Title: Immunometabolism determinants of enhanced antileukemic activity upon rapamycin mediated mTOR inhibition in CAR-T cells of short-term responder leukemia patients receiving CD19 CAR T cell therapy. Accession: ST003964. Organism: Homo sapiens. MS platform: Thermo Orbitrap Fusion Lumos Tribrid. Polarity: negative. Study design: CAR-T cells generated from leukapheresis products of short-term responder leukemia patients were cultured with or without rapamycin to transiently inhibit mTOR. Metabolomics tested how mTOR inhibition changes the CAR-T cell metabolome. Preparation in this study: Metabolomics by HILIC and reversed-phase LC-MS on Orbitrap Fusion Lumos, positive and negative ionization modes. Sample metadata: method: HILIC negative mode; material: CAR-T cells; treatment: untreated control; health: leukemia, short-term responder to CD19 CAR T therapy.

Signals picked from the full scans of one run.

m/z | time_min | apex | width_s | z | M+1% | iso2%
762.5396 | 2.96 | 5.0e4 | 32 | - | - | -
118.9269 | 2.97 | 3.5e5 | 162 | - | - | -
239.0672 | 2.97 | 6.2e4 | 168 | - | - | -
86.0248 | 2.99 | 1.1e5 | 62 | - | - | -
172.0405 | 2.99 | 4.6e4 | 83 | - | - | -
722.5142 | 3.00 | 9.2e4 | 14 | - | - | -
130.9573 | 3.00 | 4.4e4 | 7 | - | - | -
748.5245 | 3.01 | 2.0e5 | 15 | - | - | -
112.9917 | 3.01 | 1.0e5 | 3 | - | - | -
174.0560 | 3.02 | 5.2e4 | 60 | - | - | -
288.0291 | 3.02 | 4.8e4 | 29 | - | - | -
269.1395 | 3.02 | 4.3e4 | 4 | - | - | -
178.8153 | 3.03 | 3.6e5 | 31 | - | - | -
114.9206 | 3.03 | 4.8e4 | 10 | - | - | -
267.7479 | 3.04 | 7.6e4 | 28 | - | - | -
747.5196 | 3.05 | 3.4e5 | 14 | - | - | -
229.1445 | 3.05 | 1.5e5 | 36 | - | - | -
287.9697 | 3.05 | 6.9e4 | 2 | - | - | -
120.0714 | 3.05 | 6.6e4 | 17 | - | - | -
288.0239 | 3.05 | 6.1e4 | 161 | - | - | -
749.5290 | 3.05 | 5.8e4 | 21 | - | - | -
97.0408 | 3.05 | 4.6e4 | 12 | - | - | -
237.0617 | 3.07 | 2.0e5 | 70 | - | - | -
180.8130 | 3.07 | 1.8e5 | 30 | - | - | -
247.1188 | 3.07 | 1.6e5 | 17 | - | - | -
105.9605 | 3.07 | 6.0e4 | 34 | - | - | -
116.9336 | 3.08 | 1.7e5 | 16 | - | - | -
121.0777 | 3.08 | 1.0e5 | 15 | - | - | -
158.9468 | 3.08 | 8.6e4 | 13 | - | - | -
269.7459 | 3.08 | 5.8e4 | 28 | - | - | -
176.8174 | 3.09 | 2.3e5 | 30 | - | - | -
257.7337 | 3.11 | 5.2e4 | 24 | - | - | -
137.0244 | 3.12 | 9.9e4 | 209 | - | - | -
182.8105 | 3.14 | 4.4e4 | 19 | - | - | -
160.9374 | 3.15 | 2.1e5 | 44 | - | - | -
267.9495 | 3.15 | 5.2e4 | 19 | - | - | -
226.7610 | 3.16 | 1.1e5 | 20 | - | - | -
202.8598 | 3.17 | 2.0e5 | 25 | - | - | -
116.0434 | 3.17 | 5.4e4 | 27 | - | - | -
160.9220 | 3.19 | 5.8e4 | 20 | - | - | -
112.9929 | 3.19 | 4.6e4 | 5 | - | - | -
222.0489 | 3.19 | 4.3e4 | 23 | - | - | -
169.8496 | 3.20 | 5.3e5 | 23 | - | - | -
176.0565 | 3.20 | 1.6e5 | 33 | - | - | -
186.1136 | 3.20 | 1.3e5 | 19 | - | - | -
212.0331 | 3.20 | 1.2e5 | 40 | - | - | -
311.6975 | 3.20 | 4.8e4 | 17 | - | - | -
216.9537 | 3.20 | 4.5e4 | 9 | - | - | -
167.8515 | 3.21 | 3.7e5 | 22 | - | - | -
257.9806 | 3.21 | 1.4e5 | 16 | - | - | -
313.6958 | 3.21 | 4.9e4 | 18 | - | - | -
180.8271 | 3.21 | 4.4e4 | 12 | - | - | -
116.0354 | 3.22 | 2.9e5 | 34 | - | - | -
171.8477 | 3.22 | 1.6e5 | 24 | - | - | -
204.8579 | 3.22 | 7.0e4 | 20 | - | - | -
259.7315 | 3.22 | 5.2e4 | 23 | - | - | -
136.8775 | 3.22 | 5.0e4 | 17 | - | - | -
220.7668 | 3.23 | 2.5e5 | 18 | - | - | -
255.9827 | 3.23 | 1.4e5 | 19 | - | - | -
182.8250 | 3.23 | 8.7e4 | 14 | - | - | -
163.8965 | 3.23 | 8.1e4 | 19 | - | - | -
303.6813 | 3.23 | 6.9e4 | 16 | - | - | -
158.9422 | 3.23 | 6.7e4 | 6 | - | - | -
307.8995 | 3.24 | 2.1e5 | 19 | - | - | -
200.8618 | 3.24 | 1.3e5 | 26 | - | - | -
80.9145 | 3.24 | 9.0e4 | 8 | - | - | -
158.9466 | 3.24 | 7.3e4 | 6 | - | - | -
181.8423 | 3.24 | 6.3e4 | 17 | - | - | -
301.6831 | 3.24 | 5.7e4 | 17 | - | - | -
256.9667 | 3.25 | 3.6e5 | 19 | - | - | -
375.1001 | 3.25 | 9.8e4 | 18 | - | - | -
309.8974 | 3.26 | 2.3e5 | 19 | 1 | 17 | -
165.8944 | 3.26 | 8.3e4 | 20 | - | - | -
224.7628 | 3.27 | 4.7e5 | 20 | - | - | -
258.9646 | 3.27 | 3.7e5 | 21 | - | - | -
158.9352 | 3.27 | 1.9e5 | 5 | - | - | -
373.1022 | 3.27 | 1.1e5 | 19 | - | - | -
273.9759 | 3.27 | 7.4e4 | 18 | - | - | -
218.8961 | 3.27 | 5.7e4 | 14 | - | - | -
184.8229 | 3.27 | 4.8e4 | 11 | - | - | -
176.9047 | 3.27 | 4.7e4 | 17 | - | - | -
137.0357 | 3.28 | 7.1e4 | 135 | - | - | -
160.8430 | 3.28 | 7.1e4 | 14 | - | - | -
179.8443 | 3.28 | 6.6e4 | 19 | - | - | -
162.9199 | 3.28 | 6.0e4 | 20 | - | - | -
174.9068 | 3.29 | 4.9e4 | 14 | - | - | -
239.9703 | 3.29 | 4.3e4 | 8 | - | - | -
271.9776 | 3.31 | 7.7e4 | 17 | - | - | -
133.0142 | 3.31 | 4.5e4 | 69 | - | - | -
138.8753 | 3.31 | 4.4e4 | 17 | - | - | -
112.9899 | 3.35 | 1.3e5 | 25 | - | - | -
151.0401 | 3.39 | 1.1e5 | 183 | - | - | -
287.9698 | 3.39 | 7.5e4 | 18 | - | - | -
375.0308 | 3.40 | 5.9e4 | 19 | - | - | -
220.0463 | 3.40 | 5.8e4 | 48 | - | - | -
209.1547 | 3.40 | 4.3e4 | 43 | - | - | -
116.9336 | 3.41 | 1.6e5 | 15 | - | - | -
177.0405 | 3.42 | 5.1e5 | 66 | - | - | -
71.0138 | 3.42 | 1.9e5 | 62 | - | - | -
246.9842 | 3.43 | 5.0e4 | 37 | - | - | -
130.9573 | 3.43 | 4.5e4 | 4 | - | - | -
239.9705 | 3.43 | 4.4e4 | 16 | - | - | -
278.1847 | 3.44 | 4.8e4 | 38 | - | - | -
112.9927 | 3.44 | 4.3e4 | 6 | - | - | -
158.9464 | 3.45 | 7.8e4 | 24 | - | - | -
461.3125 | 3.45 | 5.1e4 | 53 | - | - | -
389.2910 | 3.45 | 4.4e4 | 29 | - | - | -
85.0295 | 3.46 | 4.3e5 | 61 | - | - | -
285.9793 | 3.46 | 8.9e4 | 58 | - | - | -
149.0456 | 3.47 | 4.1e5 | 56 | - | - | -
112.9892 | 3.48 | 1.3e5 | 8 | - | - | -
114.0278 | 3.49 | 1.1e5 | 52 | - | - | -
240.0361 | 3.51 | 7.0e4 | 31 | - | - | -
116.9247 | 3.51 | 7.0e4 | 3 | - | - | -
201.9059 | 3.52 | 4.7e4 | 8 | - | - | -
244.9760 | 3.52 | 4.4e4 | 53 | - | - | -
215.0143 | 3.53 | 3.0e5 | 69 | - | - | -
158.9313 | 3.54 | 6.0e4 | 12 | - | - | -
223.7983 | 3.55 | 1.8e5 | 42 | - | - | -
116.9326 | 3.55 | 1.1e5 | 16 | - | - | -
247.8429 | 3.55 | 6.3e4 | 42 | - | - | -
164.0369 | 3.55 | 5.7e4 | 2 | - | - | -
245.8450 | 3.55 | 5.7e4 | 54 | - | - | -
131.0714 | 3.58 | 1.9e5 | 43 | - | - | -
116.9336 | 3.58 | 1.6e5 | 17 | - | - | -
328.1682 | 3.58 | 5.0e4 | 101 | - | - | -
789.5090 | 3.58 | 5.0e4 | 21 | - | - | -
122.0329 | 3.59 | 3.6e5 | 115 | - | - | -
342.0913 | 3.59 | 1.5e5 | 55 | - | - | -
158.9467 | 3.59 | 7.8e4 | 20 | - | - | -
136.0485 | 3.59 | 6.8e4 | 36 | - | - | -
114.9205 | 3.59 | 6.4e4 | 21 | - | - | -
212.8348 | 3.59 | 4.5e4 | 31 | - | - | -
90.0278 | 3.60 | 4.9e4 | 123 | - | - | -
793.5390 | 3.60 | 4.5e4 | 12 | - | - | -
791.5237 | 3.61 | 5.1e4 | 28 | - | - | -
122.9809 | 3.61 | 4.3e4 | 5 | - | - | -
97.0408 | 3.62 | 7.0e4 | 20 | - | - | -
214.0205 | 3.63 | 6.4e4 | 61 | - | - | -
345.9999 | 3.64 | 7.5e4 | 51 | - | - | -
228.0281 | 3.65 | 9.8e4 | 41 | - | - | -
255.0471 | 3.67 | 6.8e4 | 37 | - | - | -
112.9928 | 3.67 | 4.5e4 | 8 | - | - | -
298.2468 | 3.70 | 4.9e4 | 144 | - | - | -
130.9312 | 3.71 | 1.8e5 | 28 | - | - | -
765.5093 | 3.71 | 5.0e4 | 29 | - | - | -
769.5395 | 3.71 | 4.7e4 | 36 | - | - | -
214.1448 | 3.71 | 4.3e4 | 23 | - | - | -
151.0070 | 3.72 | 4.6e4 | 16 | - | - | -
140.0102 | 3.73 | 7.6e4 | 14 | - | - | -
99.0452 | 3.76 | 1.8e5 | 43 | - | - | -
112.9892 | 3.76 | 1.3e5 | 14 | - | - | -
126.9050 | 3.77 | 4.3e4 | 119 | - | - | -
132.8679 | 3.78 | 4.0e5 | 95 | - | - | -
134.8653 | 3.79 | 2.7e5 | 95 | - | - | -
221.8005 | 3.79 | 1.3e5 | 34 | - | - | -
225.7960 | 3.79 | 1.0e5 | 40 | - | - | -
137.0949 | 3.79 | 3.1e5 | 38 | - | - | -
182.0129 | 3.80 | 9.0e4 | 22 | - | - | -
91.0554 | 3.81 | 4.6e4 | 25 | - | - | -
447.1347 | 3.83 | 4.7e5 | 16 | 1 | 22 | -
127.8974 | 3.83 | 6.9e4 | 40 | - | - | -
136.8629 | 3.84 | 1.1e5 | 88 | - | - | -
150.0278 | 3.84 | 7.4e4 | 60 | - | - | -
214.8327 | 3.84 | 5.1e4 | 43 | - | - | -
741.5098 | 3.86 | 7.7e4 | 36 | - | - | -
767.5245 | 3.86 | 6.1e4 | 37 | - | - | -
246.0465 | 3.87 | 4.3e5 | 54 | - | - | -
93.0620 | 3.87 | 1.2e5 | 40 | - | - | -
357.1022 | 3.87 | 5.2e4 | 46 | - | - | -
182.9970 | 3.88 | 4.4e4 | 4 | - | - | -
163.0401 | 3.89 | 2.7e5 | 58 | - | - | -
163.0595 | 3.89 | 1.1e5 | 39 | - | - | -
223.9991 | 3.89 | 4.8e4 | 45 | - | - | -
122.9705 | 3.89 | 4.7e4 | 11 | - | - | -
222.0021 | 3.91 | 1.4e5 | 41 | - | - | -
715.4934 | 3.91 | 6.0e4 | 47 | - | - | -
341.1793 | 3.91 | 4.6e4 | 70 | - | - | -
351.0763 | 3.92 | 1.5e5 | 25 | 1 | 22 | -
315.1447 | 3.92 | 4.2e4 | 39 | - | - | -
249.0630 | 3.93 | 1.4e5 | 15 | - | - | -
112.9898 | 3.93 | 1.4e5 | 26 | - | - | -
114.9207 | 3.93 | 6.3e4 | 13 | - | - | -
247.0499 | 3.93 | 5.3e4 | 54 | - | - | -
112.9902 | 3.94 | 1.2e5 | 11 | - | - | -
158.9465 | 3.94 | 8.1e4 | 30 | - | - | -
164.0514 | 3.94 | 8.0e4 | 32 | - | - | -
122.9803 | 3.94 | 7.1e4 | 16 | - | - | -
249.0210 | 3.95 | 1.4e5 | 51 | - | - | -
287.9698 | 3.95 | 6.7e4 | 12 | - | - | -
113.0244 | 3.96 | 5.7e5 | 16 | - | - | -
88.0150 | 3.96 | 4.5e4 | 31 | - | - | -
166.0476 | 3.97 | 5.6e4 | 37 | - | - | -
302.0783 | 3.97 | 4.8e4 | 16 | - | - | -
303.9614 | 3.97 | 4.5e4 | 34 | - | - | -
334.0049 | 3.99 | 1.1e5 | 45 | - | - | -
114.9204 | 3.99 | 4.9e4 | 6 | - | - | -
743.5248 | 4.00 | 2.5e5 | 58 | 1 | 48 | -
91.0554 | 4.00 | 4.6e4 | 10 | - | - | -
164.0369 | 4.02 | 9.3e4 | 18 | - | - | -
266.1511 | 4.02 | 4.5e4 | 8 | - | - | -
298.0471 | 4.02 | 4.3e4 | 56 | - | - | -
215.1288 | 4.03 | 1.2e5 | 51 | - | - | -
122.9705 | 4.03 | 4.9e4 | 5 | - | - | -
134.9870 | 4.06 | 6.9e4 | 16 | - | - | -
164.0515 | 4.06 | 6.4e4 | 9 | - | - | -
372.9721 | 4.06 | 4.6e4 | 29 | - | - | -
287.9794 | 4.07 | 2.5e5 | 11 | - | - | -
116.9336 | 4.07 | 1.3e5 | 30 | - | - | -
761.5352 | 4.07 | 1.3e5 | 56 | 1 | 52 | -
233.1031 | 4.08 | 1.3e5 | 28 | - | - | -
309.1170 | 4.08 | 6.1e4 | 26 | - | - | -
114.9205 | 4.08 | 4.7e4 | 4 | - | - | -
229.1083 | 4.10 | 5.0e4 | 263 | - | - | -
121.0301 | 4.12 | 4.1e5 | 3 | - | - | -
116.9237 | 4.12 | 6.6e4 | 3 | - | - | -
164.0368 | 4.12 | 5.2e4 | 6 | - | - | -
114.9205 | 4.12 | 4.5e4 | 5 | - | - | -
88.0150 | 4.13 | 4.4e4 | 65 | - | - | -
130.9573 | 4.13 | 4.3e4 | 35 | - | - | -
287.9697 | 4.15 | 6.4e4 | 18 | - | - | -
183.0044 | 4.15 | 4.7e4 | 227 | - | - | -
211.0589 | 4.16 | 5.2e4 | 36 | - | - | -
247.8429 | 4.16 | 4.4e4 | 68 | - | - | -
316.8903 | 4.19 | 5.8e4 | 54 | - | - | -
207.9533 | 4.20 | 6.0e4 | 53 | - | - | -
116.9235 | 4.20 | 6.0e4 | 3 | - | - | -
158.9313 | 4.20 | 5.5e4 | 3 | - | - | -
114.9206 | 4.20 | 5.4e4 | 4 | - | - | -
194.9059 | 4.24 | 1.1e5 | 54 | - | - | -
114.9205 | 4.24 | 4.7e4 | 5 | - | - | -
112.9893 | 4.27 | 1.4e5 | 42 | - | - | -
288.0096 | 4.27 | 9.8e4 | 11 | - | - | -
158.9464 | 4.27 | 7.6e4 | 17 | - | - | -
186.0772 | 4.28 | 4.3e4 | 15 | - | - | -
115.0401 | 4.31 | 4.4e5 | 56 | - | - | -
140.9863 | 4.32 | 3.6e5 | 36 | - | - | -
276.9317 | 4.32 | 4.4e4 | 39 | - | - | -
281.0893 | 4.33 | 1.0e5 | 14 | - | - | -
257.0781 | 4.33 | 4.7e4 | 9 | - | - | -
165.0556 | 4.34 | 7.6e4 | 50 | - | - | -
158.9468 | 4.36 | 7.0e4 | 22 | - | - | -
140.9863 | 4.37 | 3.7e5 | 5 | - | - | -
158.9361 | 4.37 | 1.4e5 | 5 | - | - | -
161.9357 | 4.37 | 1.4e5 | 58 | - | - | -
182.9849 | 4.37 | 9.5e4 | 5 | - | - | -
114.9204 | 4.39 | 6.1e4 | 4 | - | - | -
172.0979 | 4.39 | 5.9e4 | 29 | - | - | -
158.9314 | 4.39 | 5.1e4 | 5 | - | - | -
305.9868 | 4.39 | 4.8e4 | 70 | - | - | -
126.0560 | 4.39 | 4.6e4 | 252 | - | - | -
238.9129 | 4.40 | 1.4e5 | 57 | - | - | -
204.0870 | 4.40 | 1.3e5 | 63 | - | - | -
80.9652 | 4.40 | 6.3e4 | 121 | - | - | -
180.0420 | 4.40 | 6.3e4 | 34 | - | - | -
187.0612 | 4.40 | 5.6e4 | 135 | - | - | -
119.9470 | 4.40 | 5.1e4 | 88 | - | - | -
204.9424 | 4.41 | 8.0e4 | 38 | - | - | -
389.2912 | 4.41 | 4.4e4 | 28 | - | - | -
287.9794 | 4.42 | 2.5e5 | 16 | - | - | -
122.9710 | 4.42 | 8.4e4 | 11 | - | - | -
198.9543 | 4.43 | 1.3e5 | 54 | - | - | -
300.9682 | 4.43 | 5.8e4 | 52 | - | - | -
137.9912 | 4.43 | 5.1e4 | 55 | - | - | -
307.9471 | 4.43 | 4.4e4 | 43 | - | - | -
114.9205 | 4.44 | 5.5e4 | 7 | - | - | -
327.1636 | 4.44 | 4.2e4 | 66 | - | - | -
138.9876 | 4.46 | 1.6e5 | 58 | - | - | -
112.9901 | 4.46 | 1.3e5 | 44 | - | - | -
112.9926 | 4.46 | 4.6e4 | 4 | - | - | -
222.9905 | 4.47 | 5.2e4 | 26 | - | - | -
258.9211 | 4.47 | 4.7e4 | 46 | - | - | -
207.0615 | 4.47 | 4.6e4 | 17 | - | - | -
140.9863 | 4.49 | 3.9e5 | 6 | - | - | -
405.2681 | 4.50 | 5.0e4 | 144 | - | - | -
283.2460 | 4.50 | 4.3e4 | 19 | - | - | -
166.0145 | 4.51 | 4.2e4 | 64 | - | - | -
105.0172 | 4.52 | 4.7e4 | 53 | - | - | -
222.9010 | 4.53 | 8.6e4 | 65 | - | - | -
142.9249 | 4.54 | 4.9e4 | 57 | - | - | -
209.1547 | 4.54 | 4.8e4 | 188 | - | - | -
135.9710 | 4.55 | 1.1e5 | 150 | - | - | -
140.9863 | 4.57 | 4.2e5 | 5 | - | - | -
256.9611 | 4.57 | 8.8e4 | 80 | - | - | -
229.9697 | 4.57 | 5.3e4 | 92 | - | - | -
213.0768 | 4.57 | 4.5e4 | 39 | - | - | -
116.9335 | 4.60 | 1.2e5 | 5 | - | - | -
158.9467 | 4.60 | 6.6e4 | 15 | - | - | -
122.9798 | 4.61 | 1.0e5 | 31 | - | - | -
288.0096 | 4.61 | 8.4e4 | 12 | - | - | -
295.0854 | 4.62 | 4.5e4 | 90 | - | - | -
222.1582 | 4.63 | 1.0e5 | 332 | - | - | -
180.0382 | 4.64 | 9.3e4 | 79 | - | - | -
341.1962 | 4.64 | 4.4e4 | 28 | - | - | -
116.9335 | 4.69 | 1.1e5 | 14 | - | - | -
114.9206 | 4.69 | 4.8e4 | 7 | - | - | -
381.3740 | 4.70 | 4.2e4 | 19 | - | - | -
112.9914 | 4.71 | 9.7e4 | 5 | - | - | -
158.9466 | 4.71 | 6.1e4 | 12 | - | - | -
112.0041 | 4.71 | 5.7e4 | 138 | - | - | -
763.5956 | 4.71 | 5.3e4 | 38 | - | - | -
112.9897 | 4.72 | 1.3e5 | 14 | - | - | -
236.9713 | 4.72 | 4.4e4 | 21 | - | - | -
291.9349 | 4.76 | 4.6e4 | 51 | - | - | -
351.2205 | 4.77 | 4.9e4 | 107 | - | - | -
140.9863 | 4.77 | 4.6e5 | 17 | - | - | -
116.9247 | 4.77 | 7.3e4 | 10 | - | - | -
136.0404 | 4.77 | 4.9e4 | 73 | - | - | -
122.9806 | 4.81 | 1.1e5 | 55 | - | - | -
132.9294 | 4.81 | 4.7e4 | 20 | - | - | -
114.9206 | 4.82 | 4.5e4 | 10 | - | - | -
148.0405 | 4.84 | 8.2e4 | 61 | - | - | -
112.9810 | 4.86 | 8.9e4 | 8 | - | - | -
122.9704 | 4.86 | 8.3e4 | 16 | - | - | -
287.9698 | 4.89 | 5.8e4 | 12 | - | - | -
288.0096 | 4.91 | 8.8e4 | 22 | - | - | -
112.9900 | 4.93 | 1.2e5 | 9 | - | - | -
140.9863 | 4.94 | 4.6e5 | 7 | - | - | -
117.0557 | 4.95 | 3.9e5 | 38 | - | - | -
112.9892 | 4.95 | 1.4e5 | 4 | - | - | -
122.9800 | 4.95 | 1.3e5 | 14 | - | - | -
158.9467 | 4.95 | 6.5e4 | 13 | - | - | -
122.9808 | 4.96 | 1.2e5 | 11 | - | - | -
288.0292 | 4.97 | 4.4e4 | 7 | - | - | -
112.9815 | 4.98 | 7.8e4 | 10 | - | - | -
182.0751 | 4.99 | 5.8e4 | 15 | - | - | -
121.0507 | 5.01 | 4.2e5 | 16 | - | - | -
149.0244 | 5.01 | 6.9e4 | 160 | - | - | -
229.9888 | 5.01 | 5.7e4 | 12 | - | - | -
157.0273 | 5.02 | 4.6e4 | 16 | - | - | -
117.0557 | 5.03 | 3.5e5 | 17 | - | - | -
158.9331 | 5.03 | 5.1e4 | 4 | - | - | -
114.9206 | 5.03 | 4.8e4 | 10 | - | - | -
112.9816 | 5.04 | 1.1e5 | 4 | - | - | -
122.9716 | 5.04 | 1.0e5 | 5 | - | - | -
116.9249 | 5.04 | 5.3e4 | 5 | - | - | -
149.9867 | 5.05 | 7.2e4 | 66 | - | - | -
122.9707 | 5.06 | 1.0e5 | 7 | - | - | -
147.0470 | 5.06 | 4.6e4 | 16 | - | - | -
114.9204 | 5.06 | 5.2e4 | 5 | - | - | -
112.9894 | 5.11 | 1.2e5 | 30 | - | - | -
115.0401 | 5.13 | 4.3e5 | 9 | - | - | -
121.9918 | 5.13 | 6.5e4 | 164 | - | - | -
158.9468 | 5.13 | 5.3e4 | 12 | - | - | -
112.9895 | 5.15 | 1.2e5 | 15 | - | - | -
118.9922 | 5.16 | 4.5e4 | 152 | - | - | -
122.9780 | 5.19 | 1.1e5 | 10 | - | - | -
166.0146 | 5.19 | 4.7e4 | 93 | - | - | -
774.5454 | 5.20 | 2.7e5 | 13 | 1 | 46 | -
182.9849 | 5.20 | 9.5e4 | 5 | - | - | -
115.0401 | 5.22 | 4.6e5 | 3 | - | - | -
777.5648 | 5.22 | 1.0e5 | 19 | - | - | -
772.5299 | 5.22 | 9.8e4 | 15 | 1 | 68 | -
127.0765 | 5.22 | 4.4e4 | 68 | - | - | -
778.5756 | 5.23 | 1.2e5 | 16 | - | - | -
122.9715 | 5.24 | 1.1e5 | 16 | - | - | -
121.0315 | 5.24 | 4.7e4 | 13 | - | - | -
179.0544 | 5.26 | 1.9e5 | 29 | - | - | -
120.0569 | 5.26 | 9.6e4 | 39 | - | - | -
287.9697 | 5.26 | 7.2e4 | 5 | - | - | -
134.0611 | 5.27 | 1.3e5 | 27 | - | - | -
779.5797 | 5.27 | 5.9e4 | 17 | - | - | -
751.5487 | 5.31 | 2.8e5 | 19 | - | - | -
749.5334 | 5.31 | 1.7e5 | 28 | - | - | -
776.5607 | 5.33 | 2.0e5 | 21 | - | - | -
147.0121 | 5.33 | 6.5e4 | 35 | - | - | -
95.0251 | 5.34 | 1.7e5 | 158 | - | - | -
122.9802 | 5.34 | 1.3e5 | 25 | - | - | -
116.9337 | 5.34 | 7.8e4 | 3 | - | - | -
115.0401 | 5.35 | 4.5e5 | 8 | - | - | -
158.9469 | 5.35 | 4.7e4 | 7 | - | - | -
245.0779 | 5.36 | 1.2e5 | 17 | - | - | -
153.9816 | 5.36 | 9.9e4 | 28 | - | - | -
288.0096 | 5.36 | 8.9e4 | 5 | - | - | -
279.0390 | 5.37 | 1.5e5 | 17 | - | - | -
236.0963 | 5.37 | 5.2e4 | 39 | - | - | -
303.0834 | 5.38 | 1.0e5 | 14 | - | - | -
154.0986 | 5.39 | 1.4e5 | 307 | - | - | -
306.0580 | 5.39 | 9.7e4 | 17 | - | - | -
127.0513 | 5.39 | 5.5e4 | 52 | - | - | -
123.9791 | 5.39 | 3.2e5 | 125 | - | - | -
112.9809 | 5.41 | 6.6e4 | 6 | - | - | -
114.9206 | 5.41 | 5.5e4 | 14 | - | - | -
288.9884 | 5.42 | 9.9e4 | 6 | - | - | -
366.1537 | 5.42 | 8.9e4 | 14 | - | - | -
116.9339 | 5.42 | 8.0e4 | 5 | - | - | -
281.0361 | 5.42 | 5.7e4 | 17 | - | - | -
98.9756 | 5.42 | 5.3e4 | 28 | - | - | -
736.5302 | 5.42 | 4.9e4 | 12 | - | - | -
91.0302 | 5.42 | 4.4e4 | 13 | - | - | -
81.9532 | 5.42 | 4.4e4 | 101 | - | - | -
748.5294 | 5.43 | 4.4e5 | 27 | - | - | -
746.5147 | 5.43 | 3.8e5 | 14 | 1 | 48 | -
287.9794 | 5.43 | 2.8e5 | 127 | - | - | -
752.5586 | 5.43 | 1.2e5 | 45 | - | - | -
152.0354 | 5.43 | 5.7e4 | 33 | - | - | -
326.1106 | 5.46 | 5.2e4 | 17 | - | - | -
115.0401 | 5.47 | 5.2e5 | 8 | - | - | -
723.5180 | 5.47 | 4.0e5 | 14 | - | - | -
112.9816 | 5.47 | 7.3e4 | 7 | - | - | -
